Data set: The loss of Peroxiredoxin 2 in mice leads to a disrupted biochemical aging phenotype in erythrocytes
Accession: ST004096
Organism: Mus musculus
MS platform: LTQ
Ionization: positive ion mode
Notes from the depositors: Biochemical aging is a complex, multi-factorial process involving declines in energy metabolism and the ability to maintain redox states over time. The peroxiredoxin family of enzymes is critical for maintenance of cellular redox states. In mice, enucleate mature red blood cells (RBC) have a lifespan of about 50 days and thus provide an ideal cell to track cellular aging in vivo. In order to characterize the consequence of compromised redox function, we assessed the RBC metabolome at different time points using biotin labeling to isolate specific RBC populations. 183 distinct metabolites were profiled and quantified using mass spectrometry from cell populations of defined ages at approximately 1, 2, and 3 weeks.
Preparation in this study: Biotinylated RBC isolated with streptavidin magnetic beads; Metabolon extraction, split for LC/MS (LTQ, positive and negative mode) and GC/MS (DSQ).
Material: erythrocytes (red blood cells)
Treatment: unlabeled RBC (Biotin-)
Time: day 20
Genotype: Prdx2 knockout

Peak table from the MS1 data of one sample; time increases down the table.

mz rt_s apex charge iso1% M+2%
800.3 38 3.1e4 - - -
689.7 38 2.7e4 - - -
480.7 38 2.7e4 - - -
864.4 38 2.7e4 - - -
672.5 38 2.6e4 - - -
773.7 38 2.6e4 1 72 -
884.4 38 2.6e4 - - -
850.4 38 2.6e4 1 46 -
561.8 38 2.3e4 - - -
710.3 38 2.3e4 - - -
670.4 38 2.2e4 - - -
932.5 38 2.0e4 - - -
813.6 38 2.0e4 - - -
653.4 38 1.9e4 - - -
755.6 38 1.8e4 - - -
629.8 38 1.7e4 - - -
548.7 38 1.7e4 - - -
875.4 38 1.5e4 - - -
899.5 38 1.4e4 - - -
863.4 38 1.3e4 - - -
874.1 38 1.1e4 - - -
458.5 38 9.2e4 - - -
242.9 38 9.1e4 - - -
630.5 38 9.1e4 1 27 -
528.6 38 9.0e4 1 21 -
762.3 38 8.8e4 1 35 -
714.5 38 8.7e4 - - -
798.4 38 8.3e4 1 32 -
596.5 38 8.2e4 1 26 -
732.4 38 7.8e4 1 18 -
680.4 38 7.8e4 1 47 -
310.9 38 7.6e4 - - -
496.7 38 7.4e4 - - -
542.6 38 7.4e4 1 15 -
748.4 38 7.2e4 1 30 -
648.5 38 7.1e4 1 19 24
694.3 38 7.0e4 1 29 -
376.6 38 6.3e4 1 31 -
696.5 38 6.0e4 1 42 -
211.1 38 5.9e4 - - -
546.7 38 5.8e4 - - -
295.0 38 5.6e4 - - -
564.6 38 5.5e4 1 18 26
831.8 38 5.4e4 - - -
898.2 38 5.1e4 - - -
544.5 38 4.9e4 1 35 -
716.5 38 4.4e4 - - -
614.5 38 4.3e4 - - -
628.4 38 4.0e4 - - -
766.2 38 3.9e4 - - -
900.4 38 3.6e4 - - -
713.4 38 3.5e4 - - -
914.3 38 3.0e4 - - -
781.4 38 3.0e4 - - -
865.8 38 2.9e4 - - -
784.4 38 2.8e4 - - -
604.4 38 2.7e4 - - -
620.7 38 2.7e4 1 57 -
797.7 38 2.7e4 - - -
822.6 38 2.7e4 1 84 -
613.6 38 2.6e4 - - -
739.4 38 2.6e4 - - -
688.3 38 2.5e4 1 65 -
570.5 38 2.5e4 - - -
734.4 38 2.4e4 - - -
705.4 38 2.4e4 - - -
712.4 38 2.3e4 - - -
670.9 38 2.2e4 - - -
603.6 38 2.1e4 - - -
587.2 38 2.1e4 - - -
728.4 38 2.1e4 - - -
571.7 38 1.8e4 - - -
640.4 38 1.8e4 - - -
229.1 38 1.8e4 - - -
708.4 38 1.6e4 - - -
880.6 38 1.3e4 - - -
691.6 38 1.1e4 - - -
159.1 39 5.0e4 - - -
632.6 39 4.9e4 1 32 -
296.9 39 4.8e4 - - -
638.4 39 4.6e4 - - -
671.5 39 3.6e4 - - -
598.5 39 3.6e4 1 37 -
378.8 39 3.5e4 1 25 -
626.6 39 3.4e4 1 51 -
684.5 39 3.3e4 - - -
622.4 39 2.9e4 1 56 -
616.6 39 2.9e4 - - -
654.4 39 2.9e4 - - -
582.7 39 2.7e4 - - -
808.5 39 2.7e4 - - -
706.4 39 2.7e4 1 56 -
655.6 39 2.7e4 - - -
720.5 39 2.6e4 1 52 -
600.5 39 2.6e4 1 26 -
704.4 39 2.4e4 - - -
569.8 39 2.3e4 - - -
589.7 39 2.2e4 - - -
364.9 39 2.1e4 - - -
605.7 39 2.1e4 - - -
